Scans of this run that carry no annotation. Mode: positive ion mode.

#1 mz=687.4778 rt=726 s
mz 409.2727 intensity 100
mz 583.3906 intensity 87
mz 684.9588 intensity 84
mz 431.2786 intensity 79
mz 666.9521 intensity 78
mz 496.3328 intensity 73
mz 175.1385 intensity 71
mz 173.1020 intensity 62
mz 685.4654 intensity 60
mz 417.2734 intensity 55
mz 447.2946 intensity 54
mz 525.3549 intensity 54
mz 512.3294 intensity 53
mz 489.3222 intensity 52
mz 554.8736 intensity 51
mz 438.7917 intensity 51
mz 679.4595 intensity 50
mz 389.2487 intensity 49
mz 438.2878 intensity 47
mz 667.4494 intensity 47
mz 605.4039 intensity 46
mz 576.3898 intensity 46
mz 519.3335 intensity 45
mz 117.0958 intensity 45
mz 613.4107 intensity 44
mz 653.4139 intensity 44

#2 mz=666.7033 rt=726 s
mz 666.7040 intensity 100
mz 663.4506 intensity 15
mz 663.2001 intensity 15
mz 226.9556 intensity 12
mz 663.6969 intensity 12
mz 158.9696 intensity 5
mz 663.9500 intensity 4
mz 664.4492 intensity 4
mz 662.9481 intensity 3
mz 467.3108 intensity 3
mz 583.3882 intensity 3
mz 438.2952 intensity 3
mz 652.4377 intensity 3
mz 555.3636 intensity 3
mz 460.3036 intensity 2
mz 496.3319 intensity 2
mz 511.3354 intensity 2
mz 569.3858 intensity 2
mz 497.3282 intensity 2
mz 389.2503 intensity 2
mz 526.3461 intensity 2
mz 380.2473 intensity 2
mz 497.8259 intensity 2
mz 496.8342 intensity 2
mz 381.2379 intensity 2
mz 584.3909 intensity 2
mz 439.2846 intensity 1
mz 507.3144 intensity 1
mz 598.9037 intensity 1

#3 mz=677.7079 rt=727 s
mz 677.7098 intensity 100
mz 496.3322 intensity 3
mz 675.4559 intensity 2
mz 438.2893 intensity 2
mz 675.9559 intensity 2
mz 674.6996 intensity 2
mz 674.4484 intensity 2
mz 554.3738 intensity 2
mz 438.7911 intensity 2
mz 380.2483 intensity 2
mz 554.8710 intensity 2
mz 389.2511 intensity 2
mz 467.3103 intensity 2
mz 460.3100 intensity 2
mz 409.2723 intensity 2
mz 496.8344 intensity 2
mz 577.3709 intensity 2
mz 87.0516 intensity 2
mz 606.3946 intensity 2
mz 403.2507 intensity 2
mz 674.2000 intensity 2
mz 518.3455 intensity 2
mz 417.2671 intensity 2
mz 453.2948 intensity 1
mz 424.2763 intensity 1
mz 439.2862 intensity 1
mz 548.3517 intensity 1
mz 519.3325 intensity 1
mz 583.3947 intensity 1
mz 487.3340 intensity 1

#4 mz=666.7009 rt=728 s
mz 666.7023 intensity 100
mz 663.1990 intensity 11
mz 663.4523 intensity 10
mz 226.9551 intensity 7
mz 663.6973 intensity 5
mz 158.9696 intensity 4
mz 438.2836 intensity 3
mz 663.9446 intensity 2
mz 555.3613 intensity 2
mz 467.3082 intensity 2
mz 662.9492 intensity 2
mz 554.3784 intensity 2
mz 664.9460 intensity 2
mz 453.2963 intensity 2
mz 598.8978 intensity 2
mz 389.2554 intensity 2
mz 391.2330 intensity 2
mz 652.1989 intensity 2
mz 468.3010 intensity 2
mz 584.3863 intensity 2
mz 439.2879 intensity 2
mz 505.3394 intensity 2
mz 117.0972 intensity 2
mz 496.3339 intensity 2
mz 371.2405 intensity 2
mz 388.2470 intensity 2
mz 410.2637 intensity 2
mz 569.3796 intensity 2
mz 435.9511 intensity 2
mz 380.2511 intensity 2
mz 447.2930 intensity 2
mz 554.8765 intensity 2
mz 569.8850 intensity 2

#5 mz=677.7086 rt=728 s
mz 677.7092 intensity 100
mz 438.2910 intensity 3
mz 467.3069 intensity 3
mz 675.4510 intensity 3
mz 409.2685 intensity 3
mz 583.3945 intensity 2
mz 496.3332 intensity 2
mz 612.4152 intensity 2
mz 641.4295 intensity 2
mz 380.2499 intensity 2
mz 525.8528 intensity 2
mz 554.3732 intensity 2
mz 525.3478 intensity 2
mz 489.3216 intensity 2
mz 584.3949 intensity 2
mz 606.4039 intensity 2
mz 621.4237 intensity 2
mz 577.3810 intensity 2
mz 519.3331 intensity 2
mz 117.0976 intensity 2
mz 675.9514 intensity 2
mz 554.8711 intensity 2
mz 505.3380 intensity 2
mz 351.2253 intensity 1
mz 461.2945 intensity 1
mz 674.2030 intensity 1
mz 175.1399 intensity 1
mz 496.8347 intensity 1

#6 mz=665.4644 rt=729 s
mz 663.4475 intensity 100
mz 226.9546 intensity 75
mz 663.1964 intensity 75
mz 662.9426 intensity 58
mz 663.6961 intensity 39
mz 158.9700 intensity 38
mz 525.3510 intensity 33
mz 438.2867 intensity 30
mz 409.2684 intensity 29
mz 467.3100 intensity 28
mz 663.9332 intensity 27
mz 496.3324 intensity 22
mz 662.4182 intensity 20
mz 117.0970 intensity 20
mz 395.2480 intensity 20
mz 381.2358 intensity 17
mz 467.8167 intensity 16
mz 584.3926 intensity 16
mz 447.2898 intensity 15
mz 389.2500 intensity 15
mz 439.2892 intensity 15
mz 424.7740 intensity 15
mz 525.8537 intensity 15
mz 540.8693 intensity 15
mz 642.9224 intensity 15
mz 175.1378 intensity 15
mz 554.8747 intensity 14
mz 526.3353 intensity 14
mz 388.7468 intensity 14
mz 460.3061 intensity 14

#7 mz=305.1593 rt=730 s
mz 305.1599 intensity 100
mz 91.0608 intensity 13
mz 212.2434 intensity 11
mz 303.1415 intensity 7

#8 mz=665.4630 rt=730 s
mz 663.1989 intensity 100
mz 226.9539 intensity 95
mz 663.4492 intensity 94
mz 662.9440 intensity 73
mz 496.3268 intensity 65
mz 663.9492 intensity 59
mz 467.3105 intensity 50
mz 663.6898 intensity 44
mz 158.9705 intensity 36
mz 395.2531 intensity 30
mz 409.2696 intensity 30
mz 598.4136 intensity 30
mz 554.8710 intensity 29
mz 460.2996 intensity 28
mz 497.3240 intensity 28
mz 518.3417 intensity 27
mz 511.3339 intensity 27
mz 569.3806 intensity 27
mz 526.3463 intensity 26
mz 662.4615 intensity 25
mz 117.0960 intensity 24
mz 652.4443 intensity 23
mz 468.3082 intensity 23
mz 460.8074 intensity 22
mz 525.3556 intensity 22
mz 505.3355 intensity 21
mz 366.2343 intensity 21
mz 562.3687 intensity 21

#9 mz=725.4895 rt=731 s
mz 725.4899 intensity 100
mz 721.9874 intensity 16
mz 688.7175 intensity 11
mz 688.9623 intensity 10
mz 722.4745 intensity 9
mz 688.4633 intensity 9
mz 710.4806 intensity 8
mz 226.9561 intensity 8
mz 722.2377 intensity 7
mz 710.9816 intensity 6
mz 723.4681 intensity 6
mz 490.3192 intensity 6
mz 689.2159 intensity 6
mz 710.7250 intensity 6
mz 721.7368 intensity 6
mz 711.2398 intensity 5
mz 721.8447 intensity 5
mz 489.3200 intensity 4
mz 555.3621 intensity 4
mz 388.2469 intensity 4
mz 679.4366 intensity 4
mz 497.3187 intensity 4
mz 439.2718 intensity 4
mz 665.4425 intensity 4
mz 511.3386 intensity 3
mz 711.4855 intensity 3
mz 627.9168 intensity 3
mz 722.1745 intensity 3
mz 541.3522 intensity 3
mz 438.2927 intensity 3
mz 475.3070 intensity 3
mz 117.0967 intensity 3

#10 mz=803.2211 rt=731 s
mz 803.2227 intensity 100
mz 783.8735 intensity 20
mz 783.5392 intensity 19
mz 784.2131 intensity 13
mz 117.0971 intensity 6
mz 467.3090 intensity 6
mz 409.2729 intensity 6
mz 554.3743 intensity 5
mz 496.3306 intensity 5
mz 438.2892 intensity 5
mz 525.3503 intensity 5
mz 583.3940 intensity 5
mz 496.8320 intensity 5
mz 226.9564 intensity 5
mz 784.5444 intensity 5
mz 679.4534 intensity 4
mz 554.8743 intensity 4
mz 737.5065 intensity 4
mz 784.8797 intensity 4
mz 525.8503 intensity 4
mz 612.4095 intensity 4
mz 799.5446 intensity 4
mz 380.2480 intensity 3
mz 505.3350 intensity 3
mz 795.5453 intensity 3
mz 621.4207 intensity 3
mz 467.8109 intensity 3
mz 438.7905 intensity 3
mz 389.2504 intensity 3
mz 351.2291 intensity 3
mz 371.2431 intensity 3
mz 583.8948 intensity 2
mz 447.2949 intensity 2
mz 157.1261 intensity 2
mz 584.4078 intensity 2
mz 157.1109 intensity 2

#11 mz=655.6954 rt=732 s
mz 655.6935 intensity 100
mz 652.4405 intensity 24
mz 652.1905 intensity 14
mz 652.6951 intensity 13
mz 652.9442 intensity 6
mz 505.3365 intensity 5
mz 653.1956 intensity 5
mz 380.2533 intensity 5
mz 216.9264 intensity 4
mz 226.9569 intensity 4
mz 640.9322 intensity 4
mz 569.3784 intensity 3
mz 447.2893 intensity 3
mz 511.3385 intensity 3
mz 87.0529 intensity 3
mz 467.3123 intensity 3
mz 475.3081 intensity 3
mz 453.2862 intensity 3
mz 554.3824 intensity 3
mz 409.2693 intensity 3
mz 496.3064 intensity 3
mz 496.8341 intensity 3
mz 438.2852 intensity 3
mz 621.4211 intensity 3
mz 563.3716 intensity 3
mz 117.0964 intensity 2
mz 525.3538 intensity 2
mz 389.2563 intensity 2
mz 653.4551 intensity 2
mz 108.0920 intensity 2

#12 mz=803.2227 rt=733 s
mz 803.2228 intensity 100
mz 783.8726 intensity 13
mz 783.5396 intensity 11
mz 467.3124 intensity 9
mz 438.2888 intensity 8
mz 496.3318 intensity 8
mz 525.3533 intensity 7
mz 784.2070 intensity 7
mz 554.3734 intensity 6
mz 409.2720 intensity 6
mz 380.2487 intensity 6
mz 117.0968 intensity 5
mz 496.8288 intensity 5
mz 737.5013 intensity 5
mz 447.2973 intensity 5
mz 525.8555 intensity 5
mz 784.5468 intensity 5
mz 157.1278 intensity 4
mz 438.7943 intensity 4
mz 679.4565 intensity 4
mz 186.1286 intensity 4
mz 389.2508 intensity 4
mz 505.3331 intensity 4
mz 226.9559 intensity 4
mz 563.3778 intensity 4
mz 583.3939 intensity 4
mz 554.8810 intensity 4
mz 795.5449 intensity 3
mz 380.7493 intensity 3
mz 612.4149 intensity 3
mz 467.8116 intensity 3
mz 409.7725 intensity 3
mz 215.1509 intensity 3
mz 621.4222 intensity 3
mz 175.1370 intensity 3
mz 351.2286 intensity 3

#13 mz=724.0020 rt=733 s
mz 721.9799 intensity 100
mz 721.7280 intensity 78
mz 721.4802 intensity 65
mz 720.4650 intensity 43
mz 722.4803 intensity 40
mz 720.8242 intensity 39
mz 226.9573 intensity 37
mz 688.7062 intensity 37
mz 722.2378 intensity 36
mz 721.1658 intensity 32
mz 720.7602 intensity 32
mz 396.2477 intensity 31
mz 417.2527 intensity 31
mz 562.3602 intensity 31
mz 117.0985 intensity 30
mz 723.9923 intensity 29
mz 496.3310 intensity 28
mz 446.2835 intensity 28
mz 99.0874 intensity 27
mz 678.4520 intensity 27
mz 87.0512 intensity 24
mz 710.7396 intensity 24
mz 721.8000 intensity 24
mz 468.3054 intensity 24
mz 533.3531 intensity 24
mz 688.4595 intensity 24
mz 613.4146 intensity 24
mz 453.2962 intensity 23
mz 519.3332 intensity 23
mz 380.2581 intensity 22
mz 439.2801 intensity 22
mz 703.9702 intensity 22
mz 570.3912 intensity 21
mz 584.3754 intensity 21

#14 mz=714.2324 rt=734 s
mz 714.2340 intensity 100
mz 710.9804 intensity 33
mz 710.7292 intensity 27
mz 711.2322 intensity 23
mz 677.9583 intensity 12
mz 677.4613 intensity 10
mz 677.7076 intensity 10
mz 711.4783 intensity 10
mz 699.9697 intensity 9
mz 712.4791 intensity 8
mz 699.4605 intensity 6
mz 710.4793 intensity 6
mz 467.3104 intensity 6
mz 699.7234 intensity 5
mz 711.7383 intensity 5
mz 678.2119 intensity 5
mz 584.3755 intensity 5
mz 117.0967 intensity 5
mz 424.2745 intensity 4
mz 613.4105 intensity 4
mz 226.9557 intensity 4
mz 547.3660 intensity 4
mz 649.4374 intensity 4
mz 712.1489 intensity 4
mz 366.2340 intensity 4
mz 620.4218 intensity 4
mz 627.4199 intensity 4
mz 533.3453 intensity 4
mz 548.3558 intensity 4
mz 670.4558 intensity 4
mz 87.0517 intensity 3
mz 381.2393 intensity 3
mz 584.8880 intensity 3
mz 577.3710 intensity 3
mz 700.2165 intensity 3
mz 651.4477 intensity 3

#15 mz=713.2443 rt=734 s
mz 710.9813 intensity 100
mz 710.7345 intensity 95
mz 710.4823 intensity 61
mz 711.2291 intensity 55
mz 699.4741 intensity 32
mz 711.4869 intensity 29
mz 699.7258 intensity 25
mz 699.9802 intensity 19
mz 710.2374 intensity 16
mz 711.7318 intensity 16
mz 677.9685 intensity 14
mz 438.7935 intensity 13
mz 677.4546 intensity 13
mz 677.7164 intensity 13
mz 117.0983 intensity 12
mz 613.4057 intensity 12
mz 584.3805 intensity 12
mz 409.2706 intensity 12
mz 577.3828 intensity 12
mz 709.9845 intensity 11
mz 591.8904 intensity 10
mz 438.2847 intensity 10
mz 695.4732 intensity 10
mz 424.2635 intensity 10
mz 576.3958 intensity 10
mz 694.9764 intensity 10
mz 133.0917 intensity 9
mz 417.2609 intensity 9
mz 505.3148 intensity 9
mz 700.4793 intensity 9
mz 649.9316 intensity 9
mz 627.9319 intensity 9
mz 496.3243 intensity 9
mz 555.3763 intensity 8

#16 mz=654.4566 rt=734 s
mz 652.1943 intensity 100
mz 651.9450 intensity 70
mz 652.6939 intensity 69
mz 652.4474 intensity 65
mz 216.9268 intensity 21
mz 226.9576 intensity 20
mz 158.9704 intensity 19
mz 380.2508 intensity 17
mz 438.2901 intensity 17
mz 652.9434 intensity 17
mz 351.2279 intensity 15
mz 496.3373 intensity 15
mz 621.4211 intensity 15
mz 463.2915 intensity 14
mz 496.8300 intensity 14
mz 525.3521 intensity 14
mz 583.3954 intensity 14
mz 417.2647 intensity 13
mz 388.2554 intensity 13
mz 533.3506 intensity 12
mz 650.9309 intensity 12
mz 467.3169 intensity 11
mz 489.3231 intensity 11
mz 533.8599 intensity 11
mz 389.2513 intensity 10
mz 460.3054 intensity 10
mz 526.3569 intensity 10
mz 562.8616 intensity 10
mz 446.7862 intensity 10
mz 540.3622 intensity 10
mz 175.1383 intensity 9

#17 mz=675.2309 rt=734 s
mz 438.2936 intensity 100
mz 519.3298 intensity 80
mz 525.3582 intensity 80
mz 496.3325 intensity 79
mz 467.3139 intensity 77
mz 583.3933 intensity 73
mz 175.1384 intensity 61
mz 554.3709 intensity 60
mz 612.4215 intensity 58
mz 403.2518 intensity 56
mz 664.4396 intensity 56
mz 409.2671 intensity 55
mz 518.3416 intensity 53
mz 374.2282 intensity 53
mz 655.9528 intensity 52
mz 490.3155 intensity 52
mz 577.3862 intensity 52
mz 635.4235 intensity 52
mz 489.3260 intensity 51
mz 642.4282 intensity 49
mz 438.7921 intensity 48
mz 460.3105 intensity 48
mz 133.0916 intensity 47
mz 389.2555 intensity 47
mz 548.3601 intensity 47
mz 447.2924 intensity 47
mz 117.0971 intensity 46
mz 667.4188 intensity 46
mz 606.3996 intensity 45
mz 554.8799 intensity 45
mz 380.2504 intensity 43
mz 655.6958 intensity 43
mz 496.8376 intensity 43
mz 468.3055 intensity 41
mz 605.4034 intensity 41

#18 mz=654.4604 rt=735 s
mz 652.1972 intensity 100
mz 652.4433 intensity 83
mz 651.9385 intensity 57
mz 652.6998 intensity 44
mz 467.3172 intensity 41
mz 651.4353 intensity 35
mz 417.2696 intensity 30
mz 447.2917 intensity 30
mz 496.3301 intensity 27
mz 438.2849 intensity 26
mz 525.3572 intensity 24
mz 652.9429 intensity 22
mz 157.1270 intensity 22
mz 446.2878 intensity 22
mz 554.3757 intensity 20
mz 431.2812 intensity 19
mz 175.1346 intensity 19
mz 475.3079 intensity 19
mz 562.3738 intensity 18
mz 226.9543 intensity 18
mz 504.3422 intensity 17
mz 547.8717 intensity 16
mz 583.3945 intensity 16
mz 612.9195 intensity 15
mz 117.0998 intensity 14
mz 496.8353 intensity 14
mz 562.8917 intensity 14
mz 331.2101 intensity 13
mz 612.4188 intensity 13

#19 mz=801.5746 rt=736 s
mz 438.2935 intensity 100
mz 496.3338 intensity 79
mz 525.3568 intensity 74
mz 798.2204 intensity 71
mz 798.5542 intensity 70
mz 798.8928 intensity 62
mz 467.3104 intensity 54
mz 621.4221 intensity 49
mz 447.2985 intensity 48
mz 409.2713 intensity 46
mz 554.3771 intensity 46
mz 679.4611 intensity 45
mz 186.1306 intensity 45
mz 496.8355 intensity 43
mz 563.3829 intensity 43
mz 467.8134 intensity 42
mz 737.5077 intensity 42
mz 795.5470 intensity 41
mz 117.0972 intensity 41
mz 389.2559 intensity 40
mz 583.4019 intensity 39
mz 505.3361 intensity 39
mz 554.8761 intensity 37
mz 525.8528 intensity 37
mz 157.1287 intensity 36
mz 226.9560 intensity 35
mz 380.2525 intensity 35
mz 783.8766 intensity 35
mz 175.1392 intensity 34
mz 783.5451 intensity 31
mz 796.5493 intensity 30
mz 641.9356 intensity 30
mz 438.7898 intensity 29
mz 612.4196 intensity 28
mz 583.9000 intensity 26
mz 799.2192 intensity 26

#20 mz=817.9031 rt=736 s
mz 817.9018 intensity 100
mz 438.2956 intensity 6
mz 460.3100 intensity 6
mz 518.3458 intensity 6
mz 489.3245 intensity 6
mz 547.3680 intensity 6
mz 467.3143 intensity 5
mz 496.3358 intensity 5
mz 525.3546 intensity 5
mz 795.5493 intensity 4
mz 525.8557 intensity 4
mz 431.2847 intensity 4
mz 380.2495 intensity 4
mz 460.8065 intensity 4
mz 583.3929 intensity 4
mz 99.0877 intensity 3
mz 496.8351 intensity 3
mz 547.8698 intensity 3
mz 815.0374 intensity 3
mz 438.8034 intensity 3
mz 402.2601 intensity 3
mz 409.2762 intensity 3
mz 605.4139 intensity 3
mz 814.5394 intensity 3
mz 554.3771 intensity 3
mz 117.0974 intensity 3
mz 737.5108 intensity 3
mz 175.1390 intensity 3
mz 781.5272 intensity 2
mz 518.8582 intensity 2
mz 679.4647 intensity 2
mz 433.2854 intensity 2
mz 576.3900 intensity 2
mz 179.1247 intensity 2
mz 467.8146 intensity 2
mz 157.1288 intensity 2

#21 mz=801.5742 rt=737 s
mz 496.3338 intensity 100
mz 467.3121 intensity 98
mz 409.2693 intensity 86
mz 438.2907 intensity 84
mz 798.5577 intensity 81
mz 795.5428 intensity 77
mz 554.3763 intensity 76
mz 525.3528 intensity 73
mz 117.0970 intensity 61
mz 737.5074 intensity 60
mz 157.1282 intensity 57
mz 798.8864 intensity 55
mz 525.8580 intensity 55
mz 612.4142 intensity 54
mz 447.2954 intensity 54
mz 380.2501 intensity 50
mz 621.4185 intensity 47
mz 563.3792 intensity 47
mz 505.3380 intensity 46
mz 467.8142 intensity 46
mz 175.1393 intensity 46
mz 496.8341 intensity 45
mz 583.3978 intensity 42
mz 798.2177 intensity 42
mz 679.4648 intensity 39
mz 554.8742 intensity 37
mz 351.2284 intensity 37
mz 583.9016 intensity 37
mz 233.1771 intensity 32
mz 389.2548 intensity 32
mz 799.2242 intensity 31
mz 186.1305 intensity 31
mz 555.3765 intensity 30
mz 438.7903 intensity 30
mz 783.8761 intensity 30
mz 670.4531 intensity 28

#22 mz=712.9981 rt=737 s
mz 710.9777 intensity 100
mz 710.4774 intensity 98
mz 711.2322 intensity 94
mz 710.7313 intensity 79
mz 117.0991 intensity 50
mz 711.4820 intensity 36
mz 447.3020 intensity 36
mz 711.0956 intensity 30
mz 699.9717 intensity 28
mz 439.2795 intensity 27
mz 99.0874 intensity 26
mz 431.2890 intensity 25
mz 584.3868 intensity 24
mz 677.7072 intensity 24
mz 613.9032 intensity 23
mz 679.4539 intensity 22
mz 115.0817 intensity 22
mz 642.4378 intensity 22
mz 699.7354 intensity 21
mz 496.8379 intensity 21
mz 613.4128 intensity 21
mz 709.9876 intensity 20
mz 467.3135 intensity 19
mz 424.2762 intensity 19
mz 417.2630 intensity 19
mz 562.8767 intensity 18
mz 562.3687 intensity 18
mz 621.4142 intensity 18
mz 175.1377 intensity 18
mz 628.4099 intensity 18
mz 540.8718 intensity 18
mz 555.3763 intensity 18
mz 667.4475 intensity 18

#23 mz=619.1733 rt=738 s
mz 619.1761 intensity 100
mz 617.4102 intensity 24
mz 216.9280 intensity 7
mz 438.2941 intensity 7
mz 583.9048 intensity 7
mz 617.4821 intensity 6
mz 431.2918 intensity 5
mz 496.3282 intensity 5
mz 444.7915 intensity 5
mz 158.9683 intensity 5
mz 487.3354 intensity 5
mz 573.3608 intensity 5
mz 491.3252 intensity 4
mz 409.7760 intensity 4

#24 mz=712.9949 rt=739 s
mz 710.7358 intensity 100
mz 711.1074 intensity 80
mz 710.4446 intensity 75
mz 710.4826 intensity 73
mz 710.9874 intensity 59
mz 711.4659 intensity 56
mz 117.0962 intensity 48
mz 711.2305 intensity 47
mz 157.1298 intensity 33
mz 621.4150 intensity 31
mz 233.1790 intensity 30
mz 453.2995 intensity 30
mz 482.3105 intensity 30
mz 709.1164 intensity 29
mz 186.1318 intensity 29
mz 446.2937 intensity 29
mz 504.3210 intensity 28
mz 709.9821 intensity 28
mz 409.2657 intensity 28
mz 695.4772 intensity 28
mz 709.4667 intensity 28
mz 692.4666 intensity 27
mz 87.0500 intensity 26
mz 402.2559 intensity 25
mz 439.2867 intensity 25
mz 411.9290 intensity 24
mz 467.8104 intensity 24
mz 677.7156 intensity 24
mz 635.4074 intensity 24
mz 438.2999 intensity 23

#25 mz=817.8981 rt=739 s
mz 817.9005 intensity 100
mz 438.2910 intensity 7
mz 518.3422 intensity 7
mz 525.3538 intensity 6
mz 460.3017 intensity 5
mz 496.3350 intensity 5
mz 467.3112 intensity 5
mz 117.0973 intensity 5
mz 554.3743 intensity 4
mz 409.2717 intensity 4
mz 157.1280 intensity 4
mz 496.8332 intensity 4
mz 737.5010 intensity 4
mz 547.3640 intensity 4
mz 576.3885 intensity 4
mz 402.2610 intensity 4
mz 467.8115 intensity 3
mz 431.2801 intensity 3
mz 175.1374 intensity 3
mz 679.4630 intensity 3
mz 583.3973 intensity 3
mz 723.4859 intensity 3
mz 781.5330 intensity 3
mz 612.4182 intensity 3
mz 621.4183 intensity 3
mz 433.2813 intensity 3
mz 489.8268 intensity 3
mz 795.5464 intensity 3
mz 814.5412 intensity 3
mz 665.4482 intensity 3
mz 489.3344 intensity 3
mz 547.8707 intensity 3
mz 186.1292 intensity 3
mz 460.8039 intensity 3
mz 525.8516 intensity 3
mz 389.2566 intensity 3

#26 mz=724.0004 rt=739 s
mz 720.7711 intensity 100
mz 720.4466 intensity 71
mz 721.4386 intensity 58
mz 722.4535 intensity 58
mz 117.0976 intensity 54
mz 679.4548 intensity 52
mz 721.7338 intensity 52
mz 721.1032 intensity 51
mz 721.4940 intensity 50
mz 87.0502 intensity 47
mz 381.2395 intensity 43
mz 721.9832 intensity 43
mz 99.0864 intensity 36
mz 115.0810 intensity 35
mz 380.2476 intensity 34
mz 613.4189 intensity 32
mz 389.2496 intensity 30
mz 175.1379 intensity 30
mz 438.2892 intensity 29
mz 373.2346 intensity 28
mz 367.2362 intensity 27
mz 525.3464 intensity 26
mz 583.3905 intensity 26
mz 541.3439 intensity 25
mz 554.3770 intensity 24
mz 533.3555 intensity 23
mz 491.3231 intensity 23
mz 504.3352 intensity 23
mz 584.3964 intensity 23
mz 418.2664 intensity 22

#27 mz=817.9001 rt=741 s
mz 817.9001 intensity 100
mz 409.2681 intensity 5
mz 489.3255 intensity 5
mz 467.3114 intensity 5
mz 431.2832 intensity 5
mz 460.3055 intensity 4
mz 117.0960 intensity 4
mz 447.2975 intensity 4
mz 496.3330 intensity 4
mz 605.4056 intensity 4
mz 583.3934 intensity 4
mz 795.5472 intensity 4
mz 175.1380 intensity 4
mz 525.8579 intensity 4
mz 518.8500 intensity 4
mz 438.2955 intensity 4
mz 525.3542 intensity 3
mz 518.3457 intensity 3
mz 157.1283 intensity 3
mz 781.5396 intensity 3
mz 547.3704 intensity 3
mz 554.3736 intensity 3
mz 547.8646 intensity 3
mz 737.5043 intensity 3
mz 460.8011 intensity 3
mz 576.3912 intensity 3
mz 380.2474 intensity 3
mz 402.2684 intensity 2
mz 99.0861 intensity 2
mz 723.4923 intensity 2
mz 505.3394 intensity 2
mz 186.1272 intensity 2
mz 438.7926 intensity 2
mz 375.2422 intensity 2
mz 433.2788 intensity 2
mz 554.8787 intensity 2

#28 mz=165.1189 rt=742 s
mz 107.0668 intensity 100
mz 124.0936 intensity 87
mz 148.0922 intensity 13
mz 66.0427 intensity 11
mz 123.0950 intensity 8
mz 83.0690 intensity 6
mz 122.0773 intensity 4
mz 108.0729 intensity 4
mz 149.0974 intensity 4
mz 125.0941 intensity 4

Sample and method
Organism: Mus musculus
Instrument: impact
Time: day 21 post-infection
Treatment: Trypanosoma cruzi infection (CL+Luc)
Infection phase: post
Latitude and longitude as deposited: 32.84 N, 117.26 W
Method: LC-MS C18 positive ESI, maXis Impact
Extract: 50% methanol
Health: Chagas disease (infected)
Material: feces
Tags: Chagas, fecal, Trypanosoma cruzi
